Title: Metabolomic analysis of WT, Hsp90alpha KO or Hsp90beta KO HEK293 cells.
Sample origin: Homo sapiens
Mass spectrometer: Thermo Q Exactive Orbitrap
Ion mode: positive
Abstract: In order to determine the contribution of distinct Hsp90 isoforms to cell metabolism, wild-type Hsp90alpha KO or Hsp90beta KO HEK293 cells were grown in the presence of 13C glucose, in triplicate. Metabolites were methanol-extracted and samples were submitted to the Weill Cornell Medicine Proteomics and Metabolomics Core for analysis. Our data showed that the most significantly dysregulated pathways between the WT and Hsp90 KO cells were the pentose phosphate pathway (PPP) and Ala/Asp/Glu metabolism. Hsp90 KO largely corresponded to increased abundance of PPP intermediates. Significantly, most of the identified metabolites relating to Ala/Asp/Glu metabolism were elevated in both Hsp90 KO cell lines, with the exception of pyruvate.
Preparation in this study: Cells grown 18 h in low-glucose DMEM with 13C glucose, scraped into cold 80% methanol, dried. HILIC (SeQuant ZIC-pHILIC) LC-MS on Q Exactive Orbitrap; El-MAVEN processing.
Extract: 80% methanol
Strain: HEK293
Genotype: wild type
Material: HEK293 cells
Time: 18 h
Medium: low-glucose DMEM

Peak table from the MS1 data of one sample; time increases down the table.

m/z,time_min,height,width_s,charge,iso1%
250.009,9.33,3.0e4,13,-,-
391.027,9.33,3.0e4,9,-,-
234.108,9.36,6.2e4,13,-,-
397.045,9.36,4.8e4,11,-,-
74.024,9.36,3.6e4,10,-,-
252.144,9.36,3.5e4,72,-,-
353.080,9.36,3.4e4,9,-,-
254.080,9.36,2.8e4,10,-,-
353.068,9.36,2.7e4,8,-,-
148.097,9.38,1.4e5,40,-,-
80.948,9.38,4.4e4,38,-,-
166.059,9.38,3.6e4,13,-,-
229.118,9.40,1.0e5,30,-,-
350.154,9.40,7.4e4,14,-,-
290.160,9.40,6.4e4,13,-,-
164.930,9.40,3.3e4,33,-,-
267.975,9.40,3.2e4,11,-,-
283.126,9.40,2.8e4,17,-,-
269.081,9.42,1.2e5,11,-,-
142.948,9.42,6.5e4,41,-,-
308.091,9.42,3.7e4,29,-,-
390.083,9.42,3.6e4,11,-,-
113.034,9.42,3.6e4,10,-,-
134.071,9.42,3.3e4,18,-,-
344.134,9.42,3.2e4,14,-,-
169.133,9.42,3.0e4,53,-,-
286.139,9.42,2.9e4,11,-,-
285.059,9.44,1.1e5,13,-,-
114.055,9.44,7.6e4,14,-,-
375.198,9.44,7.2e4,10,-,-
147.022,9.44,7.1e4,11,-,-
263.061,9.44,5.2e4,13,-,-
235.080,9.44,4.8e4,14,-,-
307.040,9.44,4.7e4,11,-,-
209.073,9.44,4.6e4,8,-,-
279.038,9.44,4.3e4,13,-,-
291.063,9.44,3.9e4,9,-,-
263.073,9.44,2.7e4,18,-,-
326.085,9.46,1.2e5,14,-,-
198.089,9.46,8.6e4,14,-,-
219.134,9.46,5.0e4,9,-,-
786.163,9.46,3.6e4,11,-,-
137.065,9.46,3.3e4,28,-,-
864.382,9.46,3.3e4,10,-,-
224.058,9.46,3.2e4,9,-,-
211.096,9.46,2.7e4,53,-,-
213.098,9.48,1.4e5,15,-,-
176.029,9.48,7.0e4,7,-,-
228.072,9.48,4.4e4,9,-,-
410.176,9.48,4.1e4,9,-,-
146.154,9.48,3.8e4,52,-,-
237.196,9.48,3.0e4,36,-,-
338.050,9.48,3.0e4,5,-,-
341.086,9.50,6.7e4,6,-,-
192.014,9.50,5.8e4,6,-,-
293.053,9.50,4.9e4,5,-,-
212.017,9.50,4.6e4,5,-,-
216.033,9.50,4.5e4,5,-,-
205.118,9.50,3.9e4,7,-,-
329.159,9.50,3.0e4,62,-,-
123.100,9.52,8.6e4,191,-,-
343.086,9.52,5.3e4,5,-,-
271.060,9.52,4.4e4,7,-,-
113.107,9.52,4.2e4,80,-,-
307.110,9.54,3.0e5,9,-,-
411.161,9.54,2.1e5,9,-,-
283.102,9.54,1.1e5,9,-,-
296.066,9.54,9.9e4,9,-,-
496.215,9.54,6.2e4,18,-,-
405.916,9.54,5.6e4,6,-,-
307.098,9.54,5.3e4,6,-,-
474.156,9.54,5.1e4,6,-,-
416.128,9.54,5.0e4,6,-,-
392.189,9.54,5.0e4,16,-,-
542.231,9.56,2.7e5,7,-,-
438.179,9.56,1.7e5,18,-,-
271.071,9.56,1.4e5,11,-,-
432.162,9.56,1.2e5,6,-,-
132.038,9.56,9.3e4,7,-,-
405.908,9.56,9.2e4,7,-,-
253.061,9.56,8.4e4,10,-,-
155.056,9.56,6.8e4,11,-,-
259.190,9.56,6.6e4,11,-,-
605.225,9.56,6.5e4,6,-,-
177.425,9.56,6.4e4,18,-,-
124.039,9.56,6.4e4,57,-,-
114.484,9.56,5.0e4,12,-,-
126.091,9.56,4.9e4,86,-,-
214.067,9.56,3.3e4,6,-,-
177.075,9.58,1.7e5,18,-,-
673.299,9.58,1.1e5,7,-,-
255.093,9.58,7.3e4,10,-,-
875.441,9.58,6.4e4,8,-,-
520.248,9.60,1.6e5,7,-,-
563.232,9.60,1.2e5,11,-,-
132.043,9.60,1.1e5,22,-,-
361.114,9.60,8.5e4,7,-,-
294.206,9.60,3.2e4,55,-,-
694.303,9.60,2.9e4,5,-,-
651.318,9.62,1.6e5,10,1,18
